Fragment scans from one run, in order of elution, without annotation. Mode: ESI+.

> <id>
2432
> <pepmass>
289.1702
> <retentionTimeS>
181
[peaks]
* (85.030, 100)
* (60.082, 9)
* (86.037, 9)
* (127.113, 6)
* (128.116, 6)
END

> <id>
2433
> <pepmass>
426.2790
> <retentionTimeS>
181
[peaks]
* (285.249, 100)
* (44.051, 33)
* (62.062, 14)
* (85.104, 9)
* (95.081, 9)
* (101.062, 9)
* (155.012, 9)
* (254.249, 9)
* (365.220, 9)
* (71.087, 5)
* (83.905, 5)
* (86.034, 5)
* (113.890, 5)
* (137.875, 5)
* (142.026, 5)
* (175.848, 5)
* (186.972, 5)
* (200.817, 5)
* (208.781, 5)
* (211.216, 5)
* (216.068, 5)
* (219.055, 5)
* (229.242, 5)
* (246.193, 5)
* (249.876, 5)
* (250.785, 5)
* (254.000, 5)
* (294.005, 5)
* (299.848, 5)
* (322.870, 5)
* (324.873, 5)
* (347.898, 5)
* (381.872, 5)
* (388.037, 5)
* (403.492, 5)
* (405.004, 5)
END

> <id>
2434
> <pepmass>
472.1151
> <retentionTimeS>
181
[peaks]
* (285.252, 100)
* (155.031, 30)
* (258.064, 30)
* (296.052, 30)
* (399.089, 30)
* (80.950, 15)
* (140.021, 15)
* (142.039, 15)
* (150.177, 15)
* (151.055, 15)
* (154.023, 15)
* (170.034, 15)
* (183.026, 15)
* (202.007, 15)
* (207.196, 15)
* (212.063, 15)
* (212.993, 15)
* (228.042, 15)
* (243.050, 15)
* (245.059, 15)
* (306.244, 15)
* (324.055, 15)
* (332.127, 15)
* (369.073, 15)
* (371.946, 15)
* (385.909, 15)
* (392.844, 15)
* (394.146, 15)
* (398.163, 15)
* (399.196, 15)
* (431.202, 15)
* (335.210, 13)
* (336.173, 13)
* (336.367, 13)
* (338.222, 13)
* (339.112, 13)
END

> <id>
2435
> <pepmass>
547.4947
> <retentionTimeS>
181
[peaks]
* (121.935, 100)
* (237.229, 100)
* (247.253, 100)
* (462.824, 100)
* (46.065, 50)
* (57.073, 50)
* (69.047, 50)
* (83.088, 50)
* (97.104, 50)
* (109.103, 50)
* (111.125, 50)
* (121.100, 50)
* (135.118, 50)
* (149.146, 50)
* (155.035, 50)
* (209.187, 50)
* (232.898, 50)
* (268.112, 50)
* (287.251, 50)
* (307.968, 50)
* (357.776, 50)
* (360.295, 50)
* (383.043, 50)
* (438.485, 50)
* (456.245, 50)
* (381.040, 43)
* (384.108, 43)
* (388.882, 43)
* (391.923, 43)
* (392.034, 43)
* (392.368, 43)
* (392.805, 43)
* (393.009, 43)
* (394.241, 43)
* (398.171, 43)
* (399.094, 43)
END

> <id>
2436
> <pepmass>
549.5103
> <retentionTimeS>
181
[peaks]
* (549.508, 100)
* (97.103, 15)
* (547.494, 15)
* (69.070, 10)
* (95.090, 10)
* (237.224, 10)
* (489.169, 10)
* (57.068, 5)
* (67.059, 5)
* (71.088, 5)
* (80.114, 5)
* (81.069, 5)
* (83.086, 5)
* (135.119, 5)
* (137.138, 5)
* (149.130, 5)
* (188.096, 5)
* (239.248, 5)
* (265.259, 5)
* (359.031, 5)
* (384.075, 5)
* (430.202, 5)
* (431.191, 5)
* (437.961, 5)
* (439.150, 5)
* (521.741, 5)
* (531.357, 5)
* (361.192, 4)
* (370.211, 4)
* (370.765, 4)
* (371.656, 4)
* (416.000, 4)
* (416.379, 4)
* (416.903, 4)
* (418.041, 4)
* (418.213, 4)
END

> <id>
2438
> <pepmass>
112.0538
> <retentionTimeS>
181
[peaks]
* (95.027, 100)
* (94.044, 27)
* (112.055, 25)
* (67.032, 15)
* (82.055, 15)
* (40.020, 10)
* (52.025, 10)
* (68.017, 10)
* (69.047, 10)
* (71.025, 10)
* (83.058, 10)
* (42.035, 5)
* (81.048, 5)
* (43.038, 4)
* (49.004, 4)
* (55.038, 4)
* (56.054, 4)
* (56.953, 4)
* (59.090, 4)
* (62.888, 4)
* (64.000, 4)
* (66.044, 4)
* (70.051, 4)
* (84.073, 4)
* (86.070, 4)
* (86.924, 4)
* (92.916, 4)
* (96.052, 4)
* (97.035, 4)
* (97.873, 4)
* (103.943, 4)
* (108.844, 4)
END

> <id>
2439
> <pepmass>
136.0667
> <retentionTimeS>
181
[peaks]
* (119.038, 100)
* (136.067, 30)
* (92.028, 25)
* (94.044, 10)
* (109.054, 9)
* (67.030, 8)
* (65.013, 4)
END

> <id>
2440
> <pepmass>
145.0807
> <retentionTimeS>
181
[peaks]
* (118.068, 100)
* (119.036, 48)
* (91.061, 23)
* (136.067, 23)
* (145.082, 23)
* (62.933, 16)
* (92.026, 16)
* (97.077, 16)
* (128.056, 16)
* (54.037, 8)
* (58.979, 8)
* (94.039, 8)
* (100.072, 8)
* (103.954, 8)
* (119.919, 8)
* (142.162, 8)
* (43.031, 7)
* (61.093, 7)
* (65.012, 7)
* (67.037, 7)
* (68.999, 7)
* (69.960, 7)
* (72.082, 7)
* (74.007, 7)
* (74.986, 7)
* (77.014, 7)
* (77.872, 7)
* (80.032, 7)
* (81.035, 7)
* (81.892, 7)
* (83.026, 7)
* (84.914, 7)
* (85.971, 7)
* (86.084, 7)
* (90.043, 7)
* (90.900, 7)
END

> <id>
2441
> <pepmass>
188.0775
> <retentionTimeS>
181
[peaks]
* (118.072, 100)
* (143.076, 60)
* (146.067, 60)
* (91.057, 40)
* (115.057, 40)
* (72.084, 20)
* (83.063, 20)
* (87.885, 20)
* (88.015, 20)
* (105.933, 20)
* (106.063, 20)
* (140.036, 20)
* (142.064, 20)
* (144.090, 20)
* (145.070, 20)
* (156.946, 20)
* (170.062, 20)
* (171.069, 20)
* (40.048, 17)
* (70.068, 17)
* (70.926, 17)
* (119.025, 17)
* (123.857, 17)
* (124.040, 17)
* (125.016, 17)
* (129.072, 17)
* (130.031, 17)
* (132.108, 17)
* (137.949, 17)
* (139.117, 17)
* (147.100, 17)
* (148.036, 17)
* (148.176, 17)
* (153.001, 17)
* (154.919, 17)
* (158.135, 17)
END

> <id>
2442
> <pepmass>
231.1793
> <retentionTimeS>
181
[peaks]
* (86.096, 100)
* (72.083, 29)
* (69.070, 14)
* (43.053, 10)
* (55.054, 10)
* (44.050, 5)
* (79.924, 5)
* (96.037, 5)
* (118.037, 5)
* (119.895, 5)
* (122.068, 5)
* (138.953, 5)
* (140.020, 5)
* (143.083, 5)
* (171.064, 5)
* (181.921, 5)
* (226.904, 5)
* (141.073, 4)
* (145.016, 4)
* (146.933, 4)
* (156.079, 4)
* (157.024, 4)
* (159.174, 4)
* (169.032, 4)
* (171.892, 4)
* (172.935, 4)
* (173.843, 4)
* (173.995, 4)
* (175.186, 4)
* (176.005, 4)
* (179.148, 4)
* (181.234, 4)
* (199.232, 4)
* (200.152, 4)
* (201.038, 4)
* (204.134, 4)
END

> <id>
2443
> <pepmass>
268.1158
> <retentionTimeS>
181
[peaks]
* (136.067, 100)
END

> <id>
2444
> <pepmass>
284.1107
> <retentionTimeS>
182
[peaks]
* (136.067, 100)
END

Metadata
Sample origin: Homo sapiens
Instrument: ABI Sciex 6600 TripleTOF
Material: breast cancer cells
Genotype: wild type
Strain: MCF-7
Sample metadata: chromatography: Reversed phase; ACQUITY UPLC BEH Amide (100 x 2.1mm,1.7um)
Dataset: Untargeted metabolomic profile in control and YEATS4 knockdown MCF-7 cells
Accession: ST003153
